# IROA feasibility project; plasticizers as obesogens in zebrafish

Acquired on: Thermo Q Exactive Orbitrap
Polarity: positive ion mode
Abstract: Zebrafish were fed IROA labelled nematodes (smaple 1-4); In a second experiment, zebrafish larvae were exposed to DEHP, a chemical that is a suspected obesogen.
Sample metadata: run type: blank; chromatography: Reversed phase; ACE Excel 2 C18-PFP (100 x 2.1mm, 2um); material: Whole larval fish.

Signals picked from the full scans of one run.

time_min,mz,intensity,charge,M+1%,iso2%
0.66,536.801,8.4e5,-,-,-
0.66,606.784,7.3e5,-,-,-
0.66,604.789,6.7e5,-,-,-
0.66,664.745,5.0e5,-,-,-
0.66,722.705,4.3e5,-,-,-
0.66,732.731,4.3e5,-,-,-
0.66,662.750,3.7e5,-,-,-
0.67,342.867,3.9e6,1,4,58
0.67,400.827,2.7e6,1,4,96
0.67,470.810,1.2e6,-,-,-
0.67,468.815,1.2e6,-,-,-
0.67,528.770,9.5e5,-,-,-
0.67,404.822,8.2e5,-,-,-
0.67,526.774,7.9e5,-,-,-
0.67,596.758,7.1e5,-,-,-
0.67,654.716,5.5e5,-,-,-
0.67,594.759,5.2e5,-,-,-
0.67,584.728,4.7e5,-,-,-
0.67,530.765,4.3e5,-,-,-
0.67,472.808,4.1e5,-,-,-
0.67,712.675,4.0e5,-,-,-
0.67,346.861,3.9e5,-,-,-
0.67,656.715,3.5e5,-,-,-
0.67,714.673,3.5e5,-,-,-
0.67,148.935,5.7e6,1,1,34
0.67,274.881,5.2e6,1,2,61
0.67,332.838,3.3e6,1,2,102
0.67,460.780,1.5e6,1,5,58
0.67,458.784,1.3e6,-,-,-
0.67,336.833,1.1e6,-,-,-
0.67,518.743,1.1e6,-,-,-
0.67,516.743,8.0e5,-,-,-
0.67,586.729,7.9e5,1,22,67
0.67,520.738,7.6e5,-,-,-
0.67,644.687,6.1e5,-,-,-
0.67,278.875,5.2e5,-,-,-
0.67,702.642,5.2e5,1,25,83
0.67,646.686,4.7e5,-,-,-
0.67,206.894,1.9e7,1,1,66
0.67,209.089,3.5e6,1,7,-
0.67,392.794,3.3e6,1,2,47
0.67,390.797,2.6e6,-,-,-
0.67,210.887,2.1e6,-,-,-
0.67,448.754,1.2e6,-,-,-
0.67,576.697,8.8e5,1,10,77
0.67,634.659,5.3e5,-,-,-
0.67,694.610,4.4e5,1,29,73
0.67,574.699,3.9e5,-,-,-
0.67,208.083,3.7e5,-,-,-
0.67,692.619,3.6e5,1,32,-
0.67,450.754,2.0e6,-,-,-
0.67,452.748,1.2e6,-,-,-
0.67,454.747,4.4e5,-,-,-
0.68,508.710,1.1e6,-,-,-
0.68,510.707,9.6e5,-,-,-
0.68,566.669,9.5e5,-,-,-
0.68,568.664,8.3e5,-,-,-
0.68,626.623,6.5e5,1,13,66
0.68,506.713,6.3e5,-,-,-
0.68,624.627,5.8e5,1,14,-
0.68,328.801,4.8e5,-,-,-
0.68,570.663,4.6e5,-,-,-
0.68,512.705,4.5e5,-,-,-
0.68,80.948,5.3e7,-,-,-
0.68,264.852,8.2e6,1,1,98
0.68,324.807,5.3e6,1,1,48
0.68,382.767,4.1e6,1,1,59
0.68,322.810,4.1e6,-,-,-
0.68,380.768,2.7e6,-,-,-
0.68,440.726,2.6e6,-,-,-
0.68,268.847,2.6e6,-,-,-
0.68,442.721,2.3e6,-,-,-
0.68,438.728,1.4e6,-,-,-
0.68,558.637,1.1e6,-,-,-
0.68,444.720,9.3e5,-,-,-
0.68,386.761,8.3e5,-,-,-
0.68,502.675,7.7e5,-,-,-
0.68,496.684,6.9e5,-,-,-
0.68,614.600,6.8e5,-,-,-
0.68,684.588,5.0e5,-,-,-
0.68,790.474,4.3e5,-,-,-
0.68,564.672,4.2e5,-,-,-
0.68,742.546,4.0e5,1,25,84
0.68,686.580,3.9e5,-,-,-
0.68,682.589,3.8e5,-,-,-
0.68,802.498,3.7e5,-,-,-
0.69,82.945,1.8e7,-,-,-
0.69,500.682,1.4e6,-,-,-
0.69,498.685,1.4e6,-,-,-
0.69,556.639,9.7e5,-,-,-
0.69,616.598,8.4e5,-,-,-
0.69,560.634,7.3e5,-,-,-
0.69,618.592,6.2e5,-,-,-
0.69,792.468,5.4e5,-,-,-
0.69,674.557,4.6e5,-,-,-
0.69,554.644,4.2e5,-,-,-
0.69,676.555,4.0e5,-,-,-
0.69,732.516,3.7e5,-,-,-
0.69,794.467,3.7e5,-,-,-
0.69,138.906,1.9e7,-,-,-
0.69,140.903,1.3e7,-,-,-
0.69,142.900,2.2e6,-,-,-
0.69,734.512,4.4e5,-,-,-
0.69,202.856,4.3e5,-,-,-
0.69,256.821,1.9e7,-,-,-
0.69,254.824,1.5e7,-,-,-
0.69,196.864,1.2e7,-,-,-
0.69,198.861,1.2e7,-,-,-
0.69,258.817,9.2e6,-,-,-
0.69,314.779,8.7e6,-,-,-
0.69,372.736,6.8e6,-,-,-
0.69,316.775,5.7e6,-,-,-
0.69,312.781,5.6e6,-,-,-
0.69,374.734,5.2e6,-,-,-
0.69,432.693,5.0e6,-,-,-
0.69,430.694,4.9e6,-,-,-
0.69,200.859,4.0e6,-,-,-
0.69,370.741,3.4e6,-,-,-
0.69,490.650,3.0e6,-,-,-
0.69,488.656,2.7e6,-,-,-
0.69,434.689,2.5e6,-,-,-
0.69,606.570,2.3e6,1,31,88
0.69,376.730,2.1e6,-,-,-
0.69,428.699,2.1e6,-,-,-
0.69,548.611,2.1e6,-,-,-
0.69,260.814,1.9e6,-,-,-
0.69,318.771,1.8e6,-,-,-
0.69,492.650,1.8e6,-,-,-
0.69,546.612,1.7e6,-,-,-
0.69,550.608,1.6e6,-,-,-
0.69,782.439,1.5e6,-,-,-
0.69,604.570,1.5e6,1,40,-
0.69,780.439,1.2e6,1,22,-
0.69,784.435,1.1e6,-,-,-
0.69,486.659,1.1e6,-,-,-
0.69,664.525,1.0e6,-,-,-
0.69,610.563,9.5e5,-,-,-
0.69,666.526,8.9e5,-,-,-
0.69,436.686,7.8e5,-,-,-
0.69,724.485,7.8e5,1,23,71
0.69,552.606,7.5e5,-,-,-
0.69,494.646,7.3e5,-,-,-
0.69,722.482,7.1e5,-,-,-
0.69,668.523,6.8e5,-,-,-
0.69,778.447,6.3e5,-,-,-
0.69,662.531,6.2e5,-,-,-
0.69,544.617,6.1e5,-,-,-
0.69,378.729,5.4e5,-,-,-
0.69,636.543,5.1e5,-,-,-
0.69,635.546,4.8e5,-,-,-
0.69,958.311,3.9e5,-,-,-
0.69,602.573,3.8e5,1,24,-
0.69,900.357,3.8e5,-,-,-
0.69,960.311,3.4e5,-,-,-
0.70,720.488,3.7e5,-,-,-
0.70,637.542,3.4e5,-,-,-
0.70,898.361,3.4e5,-,-,-
0.70,175.118,4.1e5,1,5,-
0.72,83.060,1.7e6,-,-,-
0.74,157.170,1.4e6,1,10,-
0.77,150.113,6.4e5,1,7,-
0.77,172.956,3.9e5,1,5,32
0.78,120.102,1.3e6,1,6,-
0.79,164.128,8.3e5,1,8,-
0.80,118.086,2.6e6,1,5,-
0.84,116.071,7.0e5,1,6,-
0.89,135.096,1.9e7,1,4,-
0.92,114.066,6.1e5,1,5,-
0.94,155.054,5.4e5,1,3,-
1.15,79.021,4.3e5,1,2,4
1.19,103.520,4.3e5,1,4,2
1.19,115.029,6.2e5,-,-,-
1.31,102.034,5.1e5,-,-,-
1.44,129.052,4.6e5,1,5,-
1.63,97.029,9.5e5,1,5,-
1.64,113.060,3.5e5,1,6,-
1.74,140.068,5.6e5,-,-,-
1.75,130.050,1.3e6,1,5,-
1.83,139.517,4.6e5,1,2,-
1.83,125.018,4.4e5,-,-,-
1.83,181.043,2.4e6,-,-,-
1.83,163.033,1.1e6,-,-,-
1.83,145.023,1.1e6,-,-,-
1.83,160.031,7.2e5,-,-,-
1.83,134.035,6.7e6,-,-,-
1.83,221.036,6.6e6,1,0,2
1.83,216.081,5.3e6,1,0,2
1.83,152.046,3.4e6,-,-,-
1.83,148.523,3.2e6,1,2,3
1.83,218.028,1.7e6,1,3,10
1.83,199.054,1.5e6,-,-,-
1.83,317.051,3.6e5,1,4,-
1.84,157.528,2.6e6,1,2,-
1.84,283.007,3.5e5,-,-,-
1.95,139.050,3.8e5,1,6,-
1.98,152.071,4.9e5,1,7,-
2.03,116.053,3.9e5,-,-,-
2.18,102.034,3.6e5,-,-,-
2.21,132.102,3.6e5,1,7,-
2.23,105.037,8.7e5,-,-,-
